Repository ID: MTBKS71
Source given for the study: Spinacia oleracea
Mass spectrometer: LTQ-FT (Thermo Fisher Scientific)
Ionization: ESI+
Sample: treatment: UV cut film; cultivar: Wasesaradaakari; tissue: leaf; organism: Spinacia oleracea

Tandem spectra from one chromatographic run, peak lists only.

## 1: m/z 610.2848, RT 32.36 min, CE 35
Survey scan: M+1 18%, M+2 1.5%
**++++ (50-100%)** 448.2067	397.2206
**+++ (20-50%)** 449.2261	398.2198	577.2305
**++ (5-20%)** 195.1008	365.2036	436.0795	368.1712	236.1420	578.3486	366.3090

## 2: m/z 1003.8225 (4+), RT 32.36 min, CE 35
**++++ (50-100%)** 1170.1567	957.6011	907.0264	1141.6868
**+++ (20-50%)** 1063.6082	1049.8361	1241.0925	871.2928	837.4553	1100.4778	1241.8771	1205.5815
**++ (5-20%)** 894.4689	792.7207	947.4309	1135.8407	1091.4238	943.8918	1050.5525	765.6079	871.9738	828.1823

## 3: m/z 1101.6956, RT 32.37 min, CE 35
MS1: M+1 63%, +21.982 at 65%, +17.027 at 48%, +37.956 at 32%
**++++ (50-100%)** 665.3431
**+++ (20-50%)** 647.1530	1083.5740
**++ (5-20%)** 1043.2772	485.2999	607.3149	486.3094	339.1923	504.2678	892.3846	664.7137
**+ (0-5%)** 891.3942	514.1899

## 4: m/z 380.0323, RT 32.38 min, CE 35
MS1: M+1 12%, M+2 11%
**++++ (50-100%)** 311.9406
**+++ (20-50%)** 311.0919
**++ (5-20%)** 310.0139

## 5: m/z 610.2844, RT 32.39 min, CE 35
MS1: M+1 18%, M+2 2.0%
**++++ (50-100%)** 448.1960	397.1869
**+++ (20-50%)** 577.1783	398.2057	449.2115
**++ (5-20%)** 195.1557	365.2288	436.1293	368.2142	236.1342	578.2247
**+ (0-5%)** 366.2825

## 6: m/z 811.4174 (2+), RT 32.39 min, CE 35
**++++ (50-100%)** 736.5507
**+++ (20-50%)** 680.4541	679.7205	1164.4897
**++ (5-20%)** 737.3611	666.5508	1165.4556	723.0763	665.8190	788.5308	793.6525	1221.4786	722.3438	787.7852	1065.4347	1222.4996	727.7231	1166.4811	1066.4136
**+ (0-5%)** 994.4290	792.8163

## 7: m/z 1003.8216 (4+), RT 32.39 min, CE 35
**++++ (50-100%)** 1170.0981	1141.5928	957.3624	1063.5417	871.5514	907.1240	943.9901
**+++ (20-50%)** 1136.0878	1049.8184	958.0342	1241.5869	828.3834	1240.7925	984.4270	1205.5829
**++ (5-20%)** 1100.4392	934.5900	793.2603	856.8948	1112.8339	837.7854	766.2035

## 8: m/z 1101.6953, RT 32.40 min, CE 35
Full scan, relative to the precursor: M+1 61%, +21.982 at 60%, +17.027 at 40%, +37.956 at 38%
**++++ (50-100%)** 665.2251
**+++ (20-50%)** 647.2554	1083.4303
**++ (5-20%)** 485.3068	1043.2839	607.2853	486.2701	339.2018	504.2543	892.2965
**+ (0-5%)** 988.3848

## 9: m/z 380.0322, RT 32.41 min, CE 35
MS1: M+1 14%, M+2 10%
**++++ (50-100%)** 311.9991
**+++ (20-50%)** 311.1769
**++ (5-20%)** 310.1425

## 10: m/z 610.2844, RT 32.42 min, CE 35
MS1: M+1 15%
**++++ (50-100%)** 397.1570	448.1736
**+++ (20-50%)** 577.2105	449.2567	398.2368
**++ (5-20%)** 195.1862	436.1069	368.1649	236.2192	365.2194	578.2456	366.2800

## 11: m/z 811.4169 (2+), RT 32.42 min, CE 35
**++++ (50-100%)** 680.0301	736.9850	736.2349
**+++ (20-50%)** 666.1008	1164.4369	1165.4679
**++ (5-20%)** 787.9957	680.9855	723.0592	1221.4994	722.4405	1065.3829	1222.4670	793.6942	727.5410	1066.5034	788.8509	1166.3809
**+ (0-5%)** 994.3530	308.1984	792.8302

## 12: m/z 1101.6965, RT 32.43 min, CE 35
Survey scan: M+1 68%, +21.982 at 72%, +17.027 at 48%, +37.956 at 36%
**++++ (50-100%)** 665.1865
**+++ (20-50%)** 1083.5471	647.1909
**++ (5-20%)** 485.2566	1043.3550	607.2802	486.1830	339.0981	504.2517
**+ (0-5%)** 891.3170	892.4136	632.2391

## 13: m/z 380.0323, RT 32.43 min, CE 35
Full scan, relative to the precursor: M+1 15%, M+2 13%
**++++ (50-100%)** 311.9471
**+++ (20-50%)** 311.0718
**++ (5-20%)** 310.0308

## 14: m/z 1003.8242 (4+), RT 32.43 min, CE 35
**++++ (50-100%)** 1170.2645	957.5753	1141.6741
**+++ (20-50%)** 865.8726	871.3568	1100.4625	1049.8147	1126.9016	1205.8833	1112.9255	1241.0885
**++ (5-20%)** 943.8756	906.9243	1244.1365	837.5701	894.5349	1063.5610	947.6218	984.5739	765.3238	1241.8386	907.6613

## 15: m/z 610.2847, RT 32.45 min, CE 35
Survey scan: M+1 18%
**++++ (50-100%)** 448.1832	397.2826
**+++ (20-50%)** 398.2606	449.2167	577.2572
**++ (5-20%)** 195.0997	365.2352	436.1895	368.2614	236.1737	578.3325	366.3154

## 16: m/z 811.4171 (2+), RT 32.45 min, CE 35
**++++ (50-100%)** 680.1017	736.9843	736.2236
**+++ (20-50%)** 666.0374	1164.4652	722.6304	1165.5189
**++ (5-20%)** 788.0681	1065.3781	1221.4795	681.0672	1222.5226	793.2034	727.6573	1066.4015	1166.5024	994.2932	794.0484	308.1741	723.5096	788.9651
**+ (0-5%)** 666.9487

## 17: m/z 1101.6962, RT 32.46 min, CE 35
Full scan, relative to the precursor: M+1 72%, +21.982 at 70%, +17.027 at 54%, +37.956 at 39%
**++++ (50-100%)** 665.3528
**+++ (20-50%)** 1083.6044	647.2621
**++ (5-20%)** 1043.4076	485.2670	607.2828	486.3095	892.2723	339.1903	891.2709
**+ (0-5%)** 632.2698

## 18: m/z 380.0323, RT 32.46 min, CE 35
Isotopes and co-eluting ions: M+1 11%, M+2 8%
**++++ (50-100%)** 311.9458
**+++ (20-50%)** 311.0121
**++ (5-20%)** 310.1437

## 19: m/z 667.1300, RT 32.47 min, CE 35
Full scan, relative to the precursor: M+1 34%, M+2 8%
**++++ (50-100%)** 345.0555
**++ (5-20%)** 330.0848	323.0424
**+ (0-5%)** 269.0704

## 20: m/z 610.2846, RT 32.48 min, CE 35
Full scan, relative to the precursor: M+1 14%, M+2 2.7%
**++++ (50-100%)** 397.1783	448.1604
**+++ (20-50%)** 577.2122	398.2460
**++ (5-20%)** 449.2929	195.1091	365.1913	436.1992	368.2255	578.3124	236.1108
**+ (0-5%)** 366.2897

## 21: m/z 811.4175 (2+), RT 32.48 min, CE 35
**++++ (50-100%)** 736.5798	680.0507
**+++ (20-50%)** 666.0797
**++ (5-20%)** 1164.4500	722.6016	737.4519	1165.4476	680.9139	788.1231	1221.5118	1065.3441	1222.4963	793.1397	666.9084	1066.4397	794.0068	723.5014	727.7996
**+ (0-5%)** 1166.4065	994.3565	995.3870

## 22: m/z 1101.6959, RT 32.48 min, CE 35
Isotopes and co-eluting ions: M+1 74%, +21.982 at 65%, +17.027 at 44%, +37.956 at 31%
**++++ (50-100%)** 665.1720
**+++ (20-50%)** 1083.5879	647.3047
**++ (5-20%)** 485.2598	1043.3594	607.1824	892.3016	486.1488	339.2073	970.4089
**+ (0-5%)** 504.0900	891.2587

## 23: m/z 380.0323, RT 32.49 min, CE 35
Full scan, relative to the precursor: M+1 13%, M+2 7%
**++++ (50-100%)** 311.9454
**+++ (20-50%)** 311.0149
**++ (5-20%)** 310.0065

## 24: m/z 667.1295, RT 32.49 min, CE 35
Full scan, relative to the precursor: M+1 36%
**++++ (50-100%)** 345.0751
**++ (5-20%)** 323.0468	330.0558
**+ (0-5%)** 269.0515

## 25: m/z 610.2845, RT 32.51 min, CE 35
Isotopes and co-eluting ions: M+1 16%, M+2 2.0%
**++++ (50-100%)** 397.2279	448.1789
**+++ (20-50%)** 449.1924	398.2219	577.1994
**++ (5-20%)** 195.0702	436.0981	365.2154	368.1872	236.1847	578.2862

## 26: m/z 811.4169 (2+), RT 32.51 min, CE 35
**++++ (50-100%)** 736.6271
**+++ (20-50%)** 680.4132	679.7831
**++ (5-20%)** 1164.3906	737.4684	666.4166	788.1950	1165.4517	723.1000	1221.4855	1222.4478	793.5291	665.7001	1065.3967	1066.3262	722.3246	727.6240	728.4001	994.4084

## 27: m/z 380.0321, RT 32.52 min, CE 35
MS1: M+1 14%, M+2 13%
**++++ (50-100%)** 311.9323
**+++ (20-50%)** 311.1357
**++ (5-20%)** 309.9524

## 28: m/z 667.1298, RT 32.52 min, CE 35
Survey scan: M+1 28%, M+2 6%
**++++ (50-100%)** 345.0637
**++ (5-20%)** 323.0973	330.0454	269.0722

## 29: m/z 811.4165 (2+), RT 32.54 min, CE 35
**++++ (50-100%)** 680.0294	736.9753	736.2401
**+++ (20-50%)** 666.0761	1164.4838	722.6257	680.9437	788.1122	1165.4935
**++ (5-20%)** 1221.4636	1065.4126	1222.4963	793.0364	1066.4884	727.9906	994.3311	793.9846	1166.5542	667.0615	308.1700	788.9118
**+ (0-5%)** 456.1971

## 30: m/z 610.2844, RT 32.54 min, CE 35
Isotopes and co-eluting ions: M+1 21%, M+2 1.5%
**++++ (50-100%)** 397.1965	448.1356
**+++ (20-50%)** 449.1831	398.1613	577.2313
**++ (5-20%)** 195.1330	436.0441	365.2411	368.1974	236.2012	578.2386	366.1926
**+ (0-5%)** 434.2410

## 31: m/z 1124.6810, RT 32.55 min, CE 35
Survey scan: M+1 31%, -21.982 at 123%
**++++ (50-100%)** 1065.5952	1066.5585
**+++ (20-50%)** 1106.5928	1105.5864
**++ (5-20%)** 994.5322	995.5889	1037.6729	1038.6176
**+ (0-5%)** 863.3783

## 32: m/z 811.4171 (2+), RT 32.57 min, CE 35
**++++ (50-100%)** 736.5479
**+++ (20-50%)** 680.4605	679.8184	666.0438	1164.4695
**++ (5-20%)** 722.5630	788.0174	1165.5134	737.4048	1222.4619	1221.4218	1065.3799	793.1506	728.0867	788.9072	794.0633
**+ (0-5%)** 666.8918	1066.2904	994.3447	1166.4838

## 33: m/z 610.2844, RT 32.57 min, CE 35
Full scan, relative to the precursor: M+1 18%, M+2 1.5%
**++++ (50-100%)** 448.1994	397.2114
**+++ (20-50%)** 398.2401	577.1813	449.2699
**++ (5-20%)** 195.0622	365.2230	436.0662	368.1752	236.1949	578.2819
**+ (0-5%)** 366.2169

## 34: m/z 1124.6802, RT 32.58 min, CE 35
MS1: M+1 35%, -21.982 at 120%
**++++ (50-100%)** 1066.5569	1065.6093
**+++ (20-50%)** 1106.5896
**++ (5-20%)** 1105.5923	995.5337	1067.6228	994.4968	1038.6155
**+ (0-5%)** 1037.6993

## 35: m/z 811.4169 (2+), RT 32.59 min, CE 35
**++++ (50-100%)** 736.5779
**+++ (20-50%)** 680.4562	679.8123	666.0586	737.4063
**++ (5-20%)** 1164.4641	722.6784	1165.5237	788.5170	1222.5085	1221.4719	1065.4027	793.0441	1066.3877	787.7301	1166.5750
**+ (0-5%)** 728.1023	994.3746	666.8103

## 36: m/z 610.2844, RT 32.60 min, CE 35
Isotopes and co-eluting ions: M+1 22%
**++++ (50-100%)** 397.2144	448.2013
**+++ (20-50%)** 577.1985	449.2422	398.2470
**++ (5-20%)** 195.0826	436.0806	365.1802	368.2206	236.1531	578.2355
**+ (0-5%)** 592.2545	366.2076

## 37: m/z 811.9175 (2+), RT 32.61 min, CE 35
**++++ (50-100%)** 736.7441	680.1910	737.4442
**+++ (20-50%)** 680.9617	1165.4854	788.5342	666.2402
**++ (5-20%)** 722.7879	1222.5897	667.0451	1164.4457	793.5317	723.5450	1066.4192	1166.4994	1223.5337	728.1116	1065.3875	1221.6699
**+ (0-5%)** 995.3985

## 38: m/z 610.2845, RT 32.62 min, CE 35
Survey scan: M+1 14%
**++++ (50-100%)** 448.1844	397.2098
**+++ (20-50%)** 577.1614	398.2222	449.1787
**++ (5-20%)** 195.2199	436.1144	365.2097	368.1194	236.1846	578.2271	366.1946

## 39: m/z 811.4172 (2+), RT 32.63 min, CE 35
**++++ (50-100%)** 680.0599	737.0006	736.2654
**+++ (20-50%)** 666.0316	722.5786	1164.4829	1165.5073	788.0975	680.9200
**++ (5-20%)** 1222.4508	1221.5173	1065.3732	793.5663	727.5997	666.9699	1166.5698	1066.4185	994.3224	723.5091	1223.5223
**+ (0-5%)** 671.1446	308.1765

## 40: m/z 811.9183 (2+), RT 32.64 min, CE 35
**++++ (50-100%)** 737.0992	680.5843
**+++ (20-50%)** 736.4705	1165.5103	788.5716	666.2265
**++ (5-20%)** 722.8093	679.7599	1222.5444	1066.4409	666.9979	1164.5005	793.6236	1166.5237	723.6815	728.0654	1223.5681	1221.6034
**+ (0-5%)** 1065.3207	995.4047

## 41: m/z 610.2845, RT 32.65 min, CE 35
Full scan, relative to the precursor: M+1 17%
**++++ (50-100%)** 397.1671	448.1830
**+++ (20-50%)** 577.2303	449.1812	398.2214
**++ (5-20%)** 195.1136	436.0903	365.1864	368.1581	236.2420	578.2588
**+ (0-5%)** 366.1870

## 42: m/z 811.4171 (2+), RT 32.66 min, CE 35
**++++ (50-100%)** 736.6297	680.0904
**+++ (20-50%)** 666.1221
**++ (5-20%)** 737.4492	1164.4905	722.6593	1165.5132	681.0369	788.4777	793.2465	1222.5221	1065.3600	1221.4929	787.8538	1066.5134	1166.6013
**+ (0-5%)** 723.3598	666.9366	995.2928

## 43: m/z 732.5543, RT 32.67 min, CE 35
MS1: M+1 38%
**++++ (50-100%)** 496.4620	637.8998	695.9775	478.3384
**+++ (20-50%)** 549.5510	676.2346	713.9308	564.7198	522.3104	634.2189	476.3782	264.7050
**++ (5-20%)** 295.9283	308.3211	514.5074	688.3294	708.5007	709.2078	713.2535	494.2292	416.3317	393.3241

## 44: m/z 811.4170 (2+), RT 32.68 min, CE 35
**++++ (50-100%)** 736.6481	680.0522
**+++ (20-50%)** 666.0767
**++ (5-20%)** 680.9590	722.6800	737.4504	1164.4658	1165.4757	788.0952	1222.5388	1065.3491	1221.5153	788.8835	793.1207	728.1796	1066.4458	1166.4321
**+ (0-5%)** 1223.5631	723.6379

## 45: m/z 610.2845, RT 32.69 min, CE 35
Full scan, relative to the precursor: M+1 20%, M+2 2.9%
**++++ (50-100%)** 448.1415	397.2241
**+++ (20-50%)** 577.1880	449.1673	398.2291
**++ (5-20%)** 195.1129	365.2139	436.1971	368.2756	236.1843	578.2420

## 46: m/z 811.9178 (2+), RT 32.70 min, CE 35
**++++ (50-100%)** 736.7421	680.1388	737.4469	680.9792
**+++ (20-50%)** 788.5117	666.2403	1165.4734	722.7734
**++ (5-20%)** 1222.5317	1166.5063	793.6324	1066.4312	667.0208	1164.4004	723.5248	728.0648	1223.5247	1221.6493	995.3945	1067.4108	1065.3901	794.4074

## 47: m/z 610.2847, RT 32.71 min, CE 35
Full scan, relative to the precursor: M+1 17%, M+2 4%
**++++ (50-100%)** 397.2764	448.2213
**+++ (20-50%)** 449.1881	398.2492	577.1993
**++ (5-20%)** 195.1355	365.2327	368.1638	436.1082	236.1806	578.2856	366.3502

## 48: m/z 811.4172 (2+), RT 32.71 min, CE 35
**++++ (50-100%)** 736.6032	680.0764
**+++ (20-50%)** 666.0157
**++ (5-20%)** 1164.4424	722.6899	737.4155	788.0997	1165.4467	1222.4785	1221.4711	681.0534	1065.4166	1066.4121	727.7280
**+ (0-5%)** 793.7092	994.3911

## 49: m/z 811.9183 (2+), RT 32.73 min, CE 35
**++++ (50-100%)** 736.9784
**+++ (20-50%)** 680.1945	680.9708
**++ (5-20%)** 666.5602	723.0379	1165.4696	1166.4109	793.6497	1222.5189	1164.4735	737.9291	788.2759	788.8878	1066.3940	728.1252	1223.4790
**+ (0-5%)** 1221.5822	1065.3669	665.7780

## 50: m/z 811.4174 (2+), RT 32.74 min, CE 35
**++++ (50-100%)** 736.5325
**+++ (20-50%)** 680.4767	679.7816	666.0638	737.3715
**++ (5-20%)** 1164.4597	722.5778	1165.4338	788.4870	1221.4458	1065.3986	787.7232	1222.5015	1066.4640	727.6595	994.3770	1166.4623	666.9345	793.1706
**+ (0-5%)** 723.3840

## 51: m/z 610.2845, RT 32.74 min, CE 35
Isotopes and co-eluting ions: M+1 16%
**++++ (50-100%)** 448.1723	397.2253
**+++ (20-50%)** 577.1882	449.1824	398.2224
**++ (5-20%)** 365.2023	195.1872	368.1738	436.0818	236.1886	578.2386
**+ (0-5%)** 366.3174

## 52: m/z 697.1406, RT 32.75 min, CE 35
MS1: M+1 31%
**++++ (50-100%)** 345.0895
**++ (5-20%)** 330.1050	353.0435	260.0942

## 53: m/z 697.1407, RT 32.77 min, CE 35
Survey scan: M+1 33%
**++++ (50-100%)** 345.0518
**++ (5-20%)** 330.0161	353.0984	260.0695

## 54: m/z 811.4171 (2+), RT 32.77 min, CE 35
**++++ (50-100%)** 736.6006	680.0971
**+++ (20-50%)** 666.1024
**++ (5-20%)** 737.4447	1164.4558	722.9921	1165.4659	681.0255	788.4935	1221.4395	1222.4156	787.7706	1065.4175	722.2479	727.6918	1066.3568	1166.5562	793.1328
**+ (0-5%)** 793.8615	1223.5203	994.3293

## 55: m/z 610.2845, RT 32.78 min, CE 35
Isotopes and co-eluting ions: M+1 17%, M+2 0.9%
**++++ (50-100%)** 448.1967	397.1942
**+++ (20-50%)** 398.1655	449.2122	577.2297
**++ (5-20%)** 195.0772	436.0552	365.2067	368.1599	236.1793	578.3508
**+ (0-5%)** 366.2802

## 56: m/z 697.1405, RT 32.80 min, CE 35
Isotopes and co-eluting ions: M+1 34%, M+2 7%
**++++ (50-100%)** 345.0151
**++ (5-20%)** 330.0358	352.9526	260.0881

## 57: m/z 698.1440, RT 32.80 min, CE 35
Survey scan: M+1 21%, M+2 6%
**++++ (50-100%)** 345.1051
**+++ (20-50%)** 346.1127
**++ (5-20%)** 330.0027	353.0293	260.0822

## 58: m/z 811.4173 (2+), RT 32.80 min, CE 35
**++++ (50-100%)** 680.0360	736.9997	736.2801
**+++ (20-50%)** 1164.4417	722.6146	1165.4139
**++ (5-20%)** 666.5208	665.7841	680.9915	787.7877	788.5214	1221.4994	1222.4795	1065.4091	728.0807	793.0298	1066.3754	994.3663	1166.4941	723.4854	793.8299
**+ (0-5%)** 995.4336

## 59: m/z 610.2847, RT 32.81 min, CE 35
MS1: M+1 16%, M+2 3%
**++++ (50-100%)** 397.2339	448.1531
**+++ (20-50%)** 398.2111	449.2745	577.2534
**++ (5-20%)** 195.1586	436.1343	365.1951	368.1920	578.2477	236.2246	366.3284

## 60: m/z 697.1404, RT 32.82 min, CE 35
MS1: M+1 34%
**++++ (50-100%)** 345.0531
**++ (5-20%)** 330.0912	352.9861	260.0385

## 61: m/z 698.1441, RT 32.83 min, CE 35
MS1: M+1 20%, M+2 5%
**++++ (50-100%)** 345.0734
**+++ (20-50%)** 346.0409
**++ (5-20%)** 330.0778	353.0259	260.0964	331.1906
**+ (0-5%)** 354.0257

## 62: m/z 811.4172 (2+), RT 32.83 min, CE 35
**++++ (50-100%)** 736.5718	680.0333
**+++ (20-50%)** 666.1240	1164.4670
**++ (5-20%)** 737.4402	1165.5239	788.5248	680.9686	787.7693	1221.4607	723.0430	722.3308	1065.4441	1222.4768	793.0865	728.1072	1166.5613
**+ (0-5%)** 1066.4839	994.3716	666.8791

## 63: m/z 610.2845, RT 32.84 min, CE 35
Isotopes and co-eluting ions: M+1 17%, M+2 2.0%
**++++ (50-100%)** 448.2086	397.2136
**+++ (20-50%)** 449.1868	577.2212	398.3016
**++ (5-20%)** 195.1749	365.2318	436.1490	368.1182	578.2573	236.1707
**+ (0-5%)** 366.2383
